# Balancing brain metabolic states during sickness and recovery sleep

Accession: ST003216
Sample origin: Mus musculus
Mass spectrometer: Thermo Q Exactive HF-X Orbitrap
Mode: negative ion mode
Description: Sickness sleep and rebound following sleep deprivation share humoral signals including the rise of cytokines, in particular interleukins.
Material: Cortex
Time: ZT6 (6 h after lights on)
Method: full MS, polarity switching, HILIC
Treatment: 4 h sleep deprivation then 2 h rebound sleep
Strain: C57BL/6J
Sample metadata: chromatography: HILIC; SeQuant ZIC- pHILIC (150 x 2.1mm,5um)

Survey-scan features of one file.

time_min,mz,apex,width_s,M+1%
2.97,215.092,7.2e5,4,-
2.97,133.087,7.0e5,4,-
2.97,261.134,6.8e5,4,-
2.97,188.057,6.4e5,4,-
2.97,468.104,6.3e5,4,-
2.97,187.062,5.9e5,8,-
2.97,99.045,4.9e5,12,-
2.97,145.014,4.4e5,4,-
2.97,173.046,4.4e5,10,-
2.97,159.103,4.2e5,6,-
2.97,201.078,4.1e5,9,-
2.97,274.075,4.0e5,3,-
2.97,185.045,3.7e5,7,-
2.97,159.030,3.7e5,7,-
2.97,127.040,3.7e5,11,-
2.97,93.046,3.6e5,6,-
2.97,112.040,3.5e5,11,-
2.97,316.140,3.4e5,7,-
2.97,199.061,3.0e5,7,-
2.97,215.104,3.0e5,8,-
2.97,139.040,2.9e5,6,-
2.97,124.060,2.7e5,7,-
2.99,115.040,3.2e6,6,-
2.99,130.051,2.3e6,4,-
2.99,111.009,2.0e6,4,-
2.99,134.047,1.9e6,4,-
2.99,143.071,1.4e6,4,-
2.99,236.005,1.4e6,3,-
2.99,145.052,1.2e6,6,-
2.99,111.020,1.2e6,6,-
2.99,132.012,1.2e6,3,-
2.99,311.654,1.2e6,3,-
2.99,156.066,8.2e5,3,-
2.99,86.025,7.8e5,21,-
2.99,151.051,7.1e5,6,-
2.99,306.076,6.9e5,4,-
2.99,770.925,5.9e5,3,86
2.99,241.083,5.6e5,4,-
2.99,131.071,5.2e5,4,-
2.99,227.587,4.0e5,3,-
2.99,185.082,3.3e5,10,-
2.99,189.034,3.2e5,4,-
2.99,103.999,2.6e5,11,-
3.00,91.022,3.9e6,7,-
3.00,152.534,1.7e6,4,-
3.00,917.480,1.3e6,6,85
3.00,432.181,8.7e5,4,-
3.00,916.473,5.7e5,4,90
3.00,281.099,3.3e5,6,-
3.02,147.067,8.2e5,8,-
3.02,157.052,7.5e5,6,-
3.02,159.068,5.9e5,4,-
3.04,378.241,9.8e5,7,21
3.04,376.226,2.7e5,6,-
3.08,91.028,1.3e6,4,-
3.10,138.019,3.1e6,7,-
3.10,143.108,3.1e6,6,-
3.10,187.042,6.4e5,7,-
3.10,76.970,5.4e5,56,-
3.12,91.022,4.1e6,6,-
3.12,163.062,4.4e5,6,-
3.14,157.123,3.5e6,36,-
3.15,121.029,3.7e6,18,-
3.15,146.082,3.0e5,19,-
3.17,91.028,2.0e6,4,-
3.19,166.018,3.3e6,17,-
3.19,129.019,2.8e6,13,-
3.21,87.045,3.3e6,8,-
3.21,128.035,3.0e6,22,-
3.21,114.936,2.8e5,18,-
3.23,138.019,3.2e6,29,-
3.23,95.980,6.5e5,91,-
3.25,101.061,4.2e6,66,-
3.25,93.034,3.4e6,17,-
3.27,91.022,4.4e6,11,-
3.27,87.045,3.3e6,6,-
3.27,191.020,1.9e6,31,-
3.29,157.123,3.8e6,20,-
3.30,143.107,3.1e6,8,-
3.30,111.020,1.3e6,6,-
3.30,353.145,6.9e5,10,-
3.34,107.036,1.5e6,5,-
3.34,163.062,5.0e5,10,-
3.36,87.009,1.7e6,8,-
3.38,87.045,3.3e6,11,-
3.38,148.051,5.0e5,8,-
3.38,241.217,3.9e5,28,-
3.40,101.061,4.2e6,4,-
3.40,89.039,1.1e6,9,-
3.40,145.052,6.1e5,10,-
3.40,273.076,5.4e5,16,-
3.42,111.020,2.8e6,7,-
3.42,166.051,2.7e5,16,-
3.44,93.034,3.7e6,27,-
3.44,143.108,3.0e6,18,-
3.44,87.009,2.1e6,4,-
3.44,89.269,7.2e5,19,-
3.44,88.780,7.1e5,19,-
3.44,236.005,6.1e5,20,-
3.44,94.990,2.7e5,38,-
